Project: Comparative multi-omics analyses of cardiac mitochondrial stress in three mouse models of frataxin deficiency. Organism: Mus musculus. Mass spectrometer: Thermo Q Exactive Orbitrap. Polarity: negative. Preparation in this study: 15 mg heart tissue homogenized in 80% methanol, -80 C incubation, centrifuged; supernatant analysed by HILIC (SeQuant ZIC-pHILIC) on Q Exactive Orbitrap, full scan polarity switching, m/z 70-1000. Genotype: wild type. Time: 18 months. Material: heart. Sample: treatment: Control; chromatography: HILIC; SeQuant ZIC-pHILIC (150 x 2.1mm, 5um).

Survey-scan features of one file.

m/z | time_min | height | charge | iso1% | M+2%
307.115 | 10.78 | 6.0e5 | 1 | 14 | -
331.072 | 10.78 | 4.5e5 | 1 | 15 | -
377.086 | 10.80 | 5.9e6 | 1 | 13 | 30
698.079 | 10.80 | 5.9e6 | 1 | 25 | 37
104.035 | 10.80 | 4.9e6 | - | - | -
540.054 | 10.80 | 4.4e6 | 1 | 16 | -
208.935 | 10.80 | 2.8e6 | - | - | -
225.099 | 10.80 | 2.4e6 | 1 | 11 | -
576.031 | 10.80 | 2.3e6 | 1 | 16 | 31
210.932 | 10.80 | 1.1e6 | - | - | -
211.001 | 10.80 | 8.7e5 | - | - | -
74.025 | 10.80 | 7.8e5 | - | - | -
993.656 | 10.80 | 6.7e5 | 2 | 74 | -
662.603 | 10.80 | 4.5e5 | - | - | -
161.057 | 10.80 | 4.4e5 | - | - | -
116.047 | 10.80 | 4.3e5 | - | - | -
229.083 | 10.80 | 3.7e5 | - | - | -
662.102 | 10.82 | 6.5e6 | 1 | 23 | 5
96.970 | 10.82 | 5.9e6 | - | - | -
154.062 | 10.82 | 8.4e5 | 1 | 7 | -
125.001 | 10.82 | 5.1e5 | - | - | -
321.130 | 10.82 | 4.0e5 | - | - | -
124.007 | 10.84 | 6.5e7 | 1 | 2 | 5
145.062 | 10.84 | 2.7e7 | 1 | 6 | 1
130.062 | 10.84 | 1.5e7 | - | - | -
166.039 | 10.84 | 4.4e6 | - | - | -
195.051 | 10.84 | 4.2e6 | 1 | 6 | 2
249.022 | 10.84 | 3.7e6 | - | - | -
129.019 | 10.84 | 3.5e6 | 1 | 6 | -
215.033 | 10.84 | 2.7e6 | - | - | -
98.967 | 10.84 | 1.9e6 | - | - | -
168.036 | 10.84 | 1.7e6 | - | - | -
245.043 | 10.84 | 1.3e6 | - | - | -
168.005 | 10.84 | 1.2e6 | - | - | -
787.117 | 10.84 | 1.1e6 | 1 | 31 | 8
267.074 | 10.84 | 9.7e5 | - | - | -
217.030 | 10.84 | 9.4e5 | - | - | -
124.991 | 10.84 | 8.9e5 | - | - | -
181.039 | 10.84 | 7.5e5 | - | - | -
166.018 | 10.84 | 7.3e5 | - | - | -
167.022 | 10.84 | 5.5e5 | - | - | -
118.051 | 10.84 | 5.0e5 | - | - | -
135.971 | 10.84 | 4.4e5 | - | - | -
125.007 | 10.84 | 4.4e5 | - | - | -
152.002 | 10.84 | 4.1e5 | - | - | -
111.009 | 10.84 | 3.7e5 | - | - | -
181.966 | 10.84 | 3.6e5 | - | - | -
214.049 | 10.86 | 4.6e6 | 1 | 5 | 1
112.986 | 10.86 | 4.3e5 | - | - | -
148.062 | 10.86 | 3.9e5 | - | - | -
104.035 | 10.88 | 1.7e7 | 1 | 4 | 1
89.024 | 10.88 | 7.9e6 | - | - | -
165.040 | 10.88 | 5.4e6 | 1 | 5 | 1
88.004 | 10.88 | 1.1e6 | - | - | -
117.019 | 10.88 | 8.9e5 | - | - | -
125.001 | 10.88 | 7.5e5 | - | - | -
306.077 | 10.88 | 6.0e5 | 1 | 12 | -
140.012 | 10.88 | 4.3e5 | - | - | -
210.065 | 10.90 | 1.5e6 | 1 | 7 | 34
87.009 | 10.90 | 8.7e5 | - | - | -
318.076 | 10.90 | 3.9e5 | 1 | 17 | -
112.999 | 10.92 | 3.9e5 | - | - | -
75.009 | 10.94 | 7.6e5 | - | - | -
305.045 | 10.94 | 7.4e5 | 1 | 12 | 5
254.015 | 10.94 | 4.9e5 | - | - | -
256.013 | 10.94 | 4.4e5 | - | - | -
174.088 | 10.96 | 8.5e6 | 1 | 6 | -
131.083 | 10.96 | 2.4e6 | 1 | 6 | -
424.033 | 10.96 | 6.3e5 | 1 | 13 | -
404.014 | 10.98 | 4.2e5 | - | - | -
89.024 | 11.00 | 7.7e6 | - | - | -
521.152 | 11.00 | 7.8e5 | 1 | 16 | -
155.002 | 11.02 | 1.1e6 | - | - | -
360.087 | 11.06 | 6.2e5 | 1 | 16 | -
272.045 | 11.06 | 4.6e5 | 1 | 8 | 7
471.070 | 11.08 | 4.3e5 | 1 | 12 | -
77.016 | 11.08 | 3.9e5 | - | - | -
664.118 | 11.10 | 7.7e5 | 1 | 23 | 6
75.009 | 11.10 | 7.1e5 | - | - | -
346.056 | 11.12 | 1.2e8 | 1 | 11 | 2
693.119 | 11.12 | 1.1e7 | 1 | 25 | 6
538.083 | 11.12 | 8.3e5 | 1 | 18 | -
299.038 | 11.12 | 7.5e5 | - | - | -
78.959 | 11.12 | 3.8e5 | - | - | -
86.516 | 11.12 | 3.7e5 | - | - | -
286.060 | 11.14 | 2.7e6 | 1 | 8 | 5
633.124 | 11.14 | 5.6e5 | 1 | 22 | 7
428.059 | 11.14 | 4.6e5 | 1 | 17 | -
346.038 | 11.16 | 5.9e5 | - | - | -
242.080 | 11.18 | 4.2e6 | 1 | 8 | 2
117.019 | 11.18 | 6.3e5 | - | - | -
529.122 | 11.18 | 5.9e5 | 1 | 17 | -
168.043 | 11.20 | 1.8e6 | 1 | 5 | -
134.047 | 11.20 | 1.2e6 | 1 | 6 | -
126.031 | 11.22 | 3.7e5 | - | - | -
89.024 | 11.26 | 6.3e6 | - | - | -
653.140 | 11.26 | 2.4e6 | 1 | 24 | 7
88.004 | 11.26 | 9.2e5 | - | - | -
75.009 | 11.26 | 7.2e5 | - | - | -
149.994 | 11.28 | 4.3e6 | - | - | -
306.077 | 11.36 | 4.5e7 | 1 | 11 | 4
613.160 | 11.36 | 1.3e6 | 1 | 24 | 10
324.094 | 11.38 | 2.4e6 | 1 | 12 | 3
195.051 | 11.38 | 2.2e6 | 1 | 8 | 1
635.143 | 11.38 | 4.1e5 | - | - | -
328.058 | 11.40 | 7.1e5 | - | - | -
124.007 | 11.42 | 3.0e6 | - | - | -
431.091 | 11.42 | 1.2e6 | 1 | 11 | 6
88.040 | 11.42 | 7.1e5 | - | - | -
146.094 | 11.46 | 8.1e5 | - | - | -
293.099 | 11.48 | 5.6e5 | 1 | 12 | -
147.043 | 11.50 | 1.2e6 | - | - | -
75.009 | 11.50 | 6.9e5 | - | - | -
146.046 | 11.52 | 3.4e8 | 1 | 6 | 1
128.035 | 11.52 | 1.6e7 | 1 | 6 | 1
102.056 | 11.52 | 6.8e6 | 1 | 5 | -
315.081 | 11.52 | 3.1e6 | 1 | 12 | 2
337.063 | 11.52 | 4.5e5 | - | - | -
168.028 | 11.52 | 4.4e5 | - | - | -
112.052 | 11.56 | 1.5e6 | - | - | -
88.004 | 11.56 | 8.9e5 | - | - | -
286.060 | 11.56 | 8.2e5 | 1 | 12 | -
145.015 | 11.56 | 4.9e5 | - | - | -
196.028 | 11.58 | 7.6e6 | 1 | 6 | 4
151.015 | 11.58 | 1.6e6 | 1 | 7 | -
155.002 | 11.58 | 1.1e6 | - | - | -
117.019 | 11.58 | 6.9e5 | - | - | -
229.083 | 11.60 | 6.7e5 | 1 | 10 | -
272.054 | 11.62 | 1.1e6 | 1 | 8 | 3
75.009 | 11.62 | 6.7e5 | - | - | -
117.019 | 11.64 | 7.1e5 | - | - | -
382.550 | 11.66 | 2.7e6 | 2 | 26 | -
766.108 | 11.66 | 7.1e5 | 1 | 27 | 10
252.055 | 11.68 | 2.3e6 | 1 | 8 | 4
324.087 | 11.68 | 6.2e5 | - | - | -
213.017 | 11.68 | 3.9e5 | 1 | 11 | -
89.024 | 11.70 | 5.4e6 | - | - | -
547.121 | 11.70 | 3.8e5 | 1 | 18 | -
267.072 | 11.70 | 3.5e5 | 1 | 10 | -
165.019 | 11.72 | 8.3e5 | 1 | 8 | -
132.030 | 11.74 | 5.0e7 | 1 | 0 | 1
133.034 | 11.74 | 2.2e6 | 1 | 2 | -
88.040 | 11.74 | 7.5e5 | 1 | 4 | -
287.050 | 11.74 | 7.2e5 | 1 | 9 | -
115.004 | 11.74 | 5.6e5 | 1 | 4 | -
244.023 | 11.76 | 5.1e5 | 1 | 7 | -
266.005 | 11.76 | 4.2e5 | - | - | -
110.985 | 11.79 | 4.9e6 | 1 | 1 | 1
282.945 | 11.79 | 9.5e5 | - | - | -
78.959 | 11.79 | 6.5e5 | - | - | -
188.963 | 11.81 | 1.3e6 | - | - | -
222.978 | 11.81 | 1.0e6 | - | - | -
266.940 | 11.81 | 6.0e5 | - | - | -
151.015 | 11.83 | 1.4e6 | - | - | -
155.002 | 11.83 | 9.8e5 | - | - | -
231.062 | 11.83 | 4.0e5 | 1 | 9 | -
291.049 | 11.85 | 5.3e5 | 1 | 7 | -
239.077 | 11.87 | 6.4e6 | 1 | 9 | 2
89.024 | 11.87 | 4.6e6 | - | - | -
179.056 | 11.87 | 3.9e6 | 1 | 6 | 1
188.056 | 11.87 | 7.3e5 | 1 | 8 | -
273.038 | 11.89 | 1.3e7 | 1 | 8 | 2
215.033 | 11.89 | 8.1e5 | 1 | 6 | 32
247.049 | 11.89 | 4.4e5 | 1 | 8 | -
155.002 | 11.91 | 9.5e5 | - | - | -
161.046 | 11.91 | 5.6e5 | 1 | 8 | -
324.087 | 11.93 | 7.7e5 | 1 | 11 | 5
204.051 | 11.93 | 3.7e5 | 1 | 7 | -
445.052 | 11.95 | 1.0e6 | 1 | 12 | 3
248.984 | 11.95 | 1.0e6 | - | - | -
200.056 | 11.97 | 5.5e5 | 1 | 9 | -
402.987 | 12.02 | 1.5e6 | 1 | 9 | 7
140.012 | 12.06 | 3.4e6 | - | - | -
270.932 | 12.06 | 6.8e5 | - | - | -
170.999 | 12.06 | 4.3e5 | - | - | -
365.002 | 12.06 | 3.7e5 | 1 | 8 | -
343.020 | 12.08 | 3.6e7 | 1 | 7 | 2
401.026 | 12.08 | 7.8e5 | 1 | 10 | 4
537.016 | 12.08 | 4.5e5 | 1 | 14 | -
253.010 | 12.08 | 3.6e5 | 1 | 7 | -
171.006 | 12.10 | 5.9e7 | 1 | 4 | 1
515.034 | 12.10 | 2.8e6 | 1 | 11 | 4
229.012 | 12.10 | 1.2e6 | 1 | 7 | -
538.979 | 12.10 | 5.6e5 | 1 | 12 | 5
78.959 | 12.10 | 5.3e5 | - | - | -
175.025 | 12.10 | 4.4e5 | 1 | 9 | -
363.034 | 12.18 | 3.8e6 | 1 | 11 | 3
558.064 | 12.18 | 2.6e6 | 1 | 16 | 4
381.044 | 12.18 | 1.9e6 | 1 | 11 | -
346.055 | 12.18 | 1.7e6 | 1 | 10 | 2
88.004 | 12.18 | 9.2e5 | 1 | 3 | -
174.041 | 12.20 | 8.3e6 | 1 | 7 | 1
130.051 | 12.20 | 4.3e5 | - | - | -
131.035 | 12.20 | 3.9e5 | - | - | -
495.042 | 12.22 | 6.9e5 | 1 | 14 | 4
89.024 | 12.28 | 4.6e6 | - | - | -
218.031 | 12.28 | 4.1e5 | 1 | 8 | -
323.029 | 12.30 | 3.8e6 | 1 | 10 | 2
210.029 | 12.30 | 1.7e6 | 1 | 3 | -
87.009 | 12.30 | 8.5e5 | - | - | -
111.009 | 12.30 | 5.3e5 | - | - | -
255.075 | 12.30 | 4.0e5 | 1 | 10 | -
303.033 | 12.33 | 2.8e6 | 1 | 8 | 10
515.055 | 12.33 | 7.1e5 | 1 | 20 | 6
750.058 | 12.33 | 3.9e5 | 1 | 30 | -
533.066 | 12.33 | 3.7e5 | 1 | 18 | -
165.040 | 12.35 | 3.6e5 | - | - | -
426.022 | 12.37 | 4.9e7 | 1 | 12 | 2
191.020 | 12.37 | 8.9e6 | 1 | 7 | 2
129.019 | 12.37 | 4.7e6 | 1 | 5 | 1
209.030 | 12.37 | 2.8e6 | 1 | 6 | 1
383.047 | 12.37 | 9.9e5 | 1 | 13 | 4
111.009 | 12.37 | 6.2e5 | 1 | 8 | -
201.026 | 12.37 | 4.1e5 | 1 | 12 | 13
508.012 | 12.37 | 3.9e5 | 1 | 29 | 17
853.051 | 12.39 | 1.8e6 | 1 | 24 | 7
401.057 | 12.39 | 1.4e6 | 1 | 13 | 4
135.030 | 12.39 | 9.6e5 | 1 | 6 | -
298.024 | 12.39 | 8.6e5 | 1 | 11 | 5
419.068 | 12.39 | 7.3e5 | 1 | 16 | 5
75.009 | 12.39 | 7.3e5 | - | - | -
316.034 | 12.39 | 6.4e5 | 1 | 9 | -
448.004 | 12.39 | 4.7e5 | 1 | 12 | -
148.033 | 12.39 | 3.9e5 | 1 | 18 | -
243.027 | 12.41 | 1.5e6 | 1 | 6 | 2
361.018 | 12.41 | 5.8e5 | 1 | 12 | -
89.024 | 12.43 | 4.3e6 | - | - | -
239.034 | 12.43 | 7.8e5 | 1 | 6 | 5
151.015 | 12.45 | 1.3e6 | - | - | -
155.002 | 12.45 | 9.7e5 | - | - | -
333.059 | 12.45 | 3.8e5 | 1 | 13 | -
606.074 | 12.47 | 7.2e6 | 1 | 20 | 5
302.534 | 12.47 | 4.8e5 | 1 | 9 | -
445.053 | 12.49 | 1.3e6 | 1 | 11 | -
89.024 | 12.51 | 4.4e6 | - | - | -
96.970 | 12.53 | 4.8e6 | - | - | -
124.007 | 12.55 | 1.0e6 | 1 | 3 | -
523.999 | 12.55 | 8.4e5 | 1 | 11 | 3
75.009 | 12.55 | 6.5e5 | - | - | -
307.007 | 12.55 | 3.9e5 | - | - | -
224.023 | 12.57 | 2.0e7 | 1 | 6 | 4
322.000 | 12.57 | 2.3e6 | 1 | 6 | 4
288.997 | 12.57 | 5.0e5 | 1 | 8 | -
347.040 | 12.59 | 2.9e6 | 1 | 10 | 2
229.012 | 12.59 | 4.2e5 | - | - | -
445.017 | 12.61 | 8.1e5 | 1 | 12 | -
98.974 | 12.61 | 5.1e5 | - | - | -
78.959 | 12.63 | 3.4e6 | - | - | -
117.019 | 12.65 | 5.4e7 | 1 | 5 | 1
176.936 | 12.65 | 1.7e7 | 1 | 0 | 2
73.029 | 12.65 | 1.2e6 | 1 | 4 | -
174.947 | 12.65 | 8.7e5 | - | - | -
99.009 | 12.65 | 7.4e5 | 1 | 5 | -
75.009 | 12.65 | 6.9e5 | - | - | -
194.946 | 12.67 | 5.5e7 | 1 | 0 | 2
292.923 | 12.67 | 1.3e7 | 1 | 1 | 2
147.030 | 12.67 | 7.0e6 | - | - | -
119.035 | 12.67 | 5.3e6 | - | - | -
88.004 | 12.67 | 1.0e6 | - | - | -
214.996 | 12.67 | 7.7e5 | - | - | -
322.044 | 12.67 | 6.5e5 | 1 | 9 | -
178.973 | 12.67 | 4.5e5 | - | - | -
216.928 | 12.67 | 4.0e5 | - | - | -
132.946 | 12.67 | 3.5e5 | - | - | -
177.040 | 12.69 | 4.3e6 | - | - | -
390.900 | 12.69 | 1.6e6 | - | - | -
512.822 | 12.69 | 1.5e6 | 1 | 6 | 4
414.846 | 12.69 | 1.3e6 | 1 | 7 | -
112.052 | 12.69 | 1.0e6 | - | - | -
488.877 | 12.69 | 4.5e5 | - | - | -
96.970 | 12.71 | 5.5e7 | 1 | 0 | -
454.976 | 12.73 | 6.6e5 | - | - | -
259.022 | 12.76 | 1.1e7 | 1 | 7 | 2
89.024 | 12.76 | 4.6e6 | - | - | -
88.004 | 12.76 | 9.8e5 | 1 | 3 | -
356.999 | 12.80 | 5.8e6 | 1 | 7 | 3
519.052 | 12.82 | 4.3e5 | 1 | 15 | -
135.945 | 12.84 | 4.2e5 | - | - | -
88.004 | 12.88 | 9.7e5 | - | - | -
75.009 | 12.88 | 7.3e5 | - | - | -
96.970 | 12.90 | 1.9e7 | - | - | -
89.024 | 12.90 | 4.2e6 | - | - | -
207.015 | 12.90 | 4.1e5 | - | - | -
89.024 | 12.97 | 4.3e6 | - | - | -
196.895 | 12.97 | 1.3e6 | - | - | -
412.882 | 13.03 | 5.8e5 | - | - | -
314.905 | 13.03 | 5.6e5 | - | - | -
254.913 | 13.03 | 3.7e5 | - | - | -
145.014 | 13.05 | 5.5e6 | 1 | 5 | -
101.024 | 13.05 | 1.5e6 | 1 | 4 | -
96.970 | 13.14 | 7.3e6 | - | - | -
230.991 | 13.20 | 6.2e5 | 1 | 5 | -
132.974 | 13.20 | 4.0e5 | - | - | -
274.025 | 13.24 | 6.6e5 | - | - | -
133.014 | 13.26 | 1.3e8 | 1 | 5 | 1
275.022 | 13.26 | 2.6e6 | 1 | 9 | 2
308.992 | 13.26 | 7.7e5 | 1 | 7 | 5
109.004 | 13.28 | 2.2e6 | - | - | -
168.991 | 13.28 | 6.3e5 | 1 | 2 | -
133.010 | 13.30 | 7.4e5 | - | - | -
362.051 | 13.35 | 2.6e6 | 1 | 11 | 2
393.044 | 13.37 | 4.5e5 | 1 | 12 | -
356.999 | 13.39 | 2.2e6 | 1 | 7 | 2
71.014 | 13.39 | 5.0e5 | - | - | -
259.022 | 13.41 | 2.0e7 | 1 | 7 | 2
115.004 | 13.41 | 1.1e7 | 1 | 5 | 1
519.052 | 13.41 | 2.2e6 | 1 | 15 | 5
78.959 | 13.41 | 6.2e5 | - | - | -
565.048 | 13.43 | 5.3e6 | 1 | 18 | 5
263.475 | 13.43 | 1.9e6 | 2 | 23 | -
766.018 | 13.43 | 4.5e5 | 1 | 20 | 7
505.988 | 13.45 | 1.3e7 | 1 | 12 | 3
89.024 | 13.45 | 3.8e6 | - | - | -
426.022 | 13.45 | 1.9e6 | 1 | 12 | 3
293.486 | 13.45 | 1.1e6 | 2 | 26 | -
587.979 | 13.45 | 7.8e5 | 1 | 26 | 15
252.491 | 13.45 | 3.6e5 | - | - | -
201.025 | 13.47 | 5.5e5 | 1 | 9 | 13
105.019 | 13.47 | 4.3e5 | - | - | -
387.081 | 13.51 | 3.8e5 | 1 | 14 | -
402.995 | 13.57 | 5.4e6 | 1 | 10 | 3
742.068 | 13.57 | 9.0e5 | 1 | 28 | 6
89.024 | 13.59 | 3.5e6 | - | - | -
96.970 | 13.59 | 3.2e6 | - | - | -
88.004 | 13.68 | 9.5e5 | - | - | -
207.015 | 13.70 | 7.5e6 | 1 | 7 | 2
136.033 | 13.70 | 6.8e5 | 1 | 17 | -
423.022 | 13.70 | 5.1e5 | 1 | 13 | -
135.030 | 13.72 | 1.5e7 | 1 | 0 | 1
96.970 | 13.74 | 2.9e6 | - | - | -
152.986 | 13.76 | 4.1e5 | - | - | -
89.024 | 13.81 | 3.6e6 | - | - | -
402.011 | 13.87 | 4.2e5 | 1 | 10 | -
611.145 | 13.89 | 3.3e6 | 1 | 24 | 9
305.069 | 13.89 | 2.9e6 | 2 | 24 | -
195.992 | 13.96 | 6.9e5 | 1 | 5 | 5
184.986 | 14.02 | 5.6e6 | 1 | 3 | 1
370.979 | 14.02 | 8.3e5 | 1 | 6 | 3
393.008 | 14.02 | 6.5e5 | 1 | 10 | 4
154.975 | 14.02 | 5.5e5 | - | - | -
282.963 | 14.02 | 3.6e5 | - | - | -
155.002 | 14.13 | 8.6e5 | - | - | -
89.024 | 14.15 | 3.2e6 | - | - | -
209.030 | 14.15 | 6.5e5 | 1 | 7 | 3
194.906 | 14.24 | 4.4e5 | - | - | -
332.031 | 14.26 | 1.8e6 | 2 | 21 | -
665.069 | 14.26 | 9.9e5 | 1 | 23 | 7
124.007 | 14.28 | 3.9e5 | - | - | -
289.068 | 14.37 | 2.9e6 | 1 | 11 | 2
271.057 | 14.37 | 6.0e5 | 1 | 10 | -
205.035 | 14.39 | 9.5e5 | 1 | 7 | -
457.050 | 14.44 | 6.0e5 | 1 | 13 | 3
128.035 | 14.46 | 1.4e6 | - | - | -
88.988 | 14.46 | 1.4e6 | 1 | 2 | -
88.004 | 14.46 | 9.3e5 | - | - | -
387.035 | 14.46 | 6.6e5 | 1 | 12 | 3
89.024 | 14.48 | 3.2e6 | - | - | -
149.994 | 14.48 | 2.9e6 | - | - | -
96.960 | 14.48 | 1.5e6 | - | - | -
151.015 | 14.48 | 1.1e6 | - | - | -
535.084 | 14.50 | 8.1e5 | 2 | 43 | -
244.952 | 14.50 | 5.2e5 | - | - | -
166.975 | 14.52 | 3.7e6 | 1 | 4 | 1
89.024 | 14.52 | 3.0e6 | - | - | -
334.958 | 14.52 | 7.4e5 | 1 | 8 | 4
78.959 | 14.52 | 4.8e5 | - | - | -
264.942 | 14.57 | 5.5e6 | 1 | 4 | 5
366.026 | 14.57 | 4.7e6 | 1 | 9 | 4
182.510 | 14.57 | 1.6e6 | 1 | 3 | -
176.926 | 14.57 | 6.0e5 | - | - | -
282.953 | 14.59 | 3.9e5 | - | - | -
194.927 | 14.61 | 7.8e6 | - | - | -
96.960 | 14.61 | 3.9e6 | - | - | -
442.017 | 14.61 | 1.2e6 | 1 | 11 | 4
204.999 | 14.61 | 1.1e6 | 1 | 6 | 2
196.923 | 14.61 | 6.5e5 | - | - | -
302.966 | 14.61 | 4.4e5 | 1 | 7 | 5
174.937 | 14.65 | 8.6e5 | - | - | -
336.016 | 14.67 | 6.6e5 | 1 | 8 | -
151.015 | 14.72 | 1.0e6 | - | - | -
96.970 | 14.78 | 1.4e6 | - | - | -
87.009 | 14.82 | 6.0e5 | - | - | -
155.002 | 14.85 | 8.7e5 | - | - | -
360.971 | 14.87 | 5.5e5 | 1 | 8 | 3
338.989 | 14.91 | 1.9e7 | 1 | 7 | 3
678.985 | 14.91 | 7.6e5 | 1 | 15 | 6
87.009 | 14.91 | 6.2e5 | - | - | -
119.035 | 14.93 | 5.1e6 | - | - | -
177.040 | 14.93 | 4.7e6 | - | - | -
89.024 | 14.93 | 3.4e6 | - | - | -
173.009 | 14.93 | 1.9e6 | - | - | -
88.004 | 14.93 | 9.8e5 | - | - | -
191.020 | 14.95 | 7.1e7 | 1 | 7 | 1
111.009 | 14.95 | 1.9e6 | 1 | 7 | -
134.047 | 14.99 | 7.3e5 | - | - | -
294.993 | 15.01 | 7.2e5 | - | - | -
129.019 | 15.06 | 2.3e6 | 1 | 5 | 1
173.009 | 15.08 | 5.7e6 | 1 | 7 | 1
89.024 | 15.10 | 2.9e6 | - | - | -
89.024 | 15.17 | 3.1e6 | - | - | -
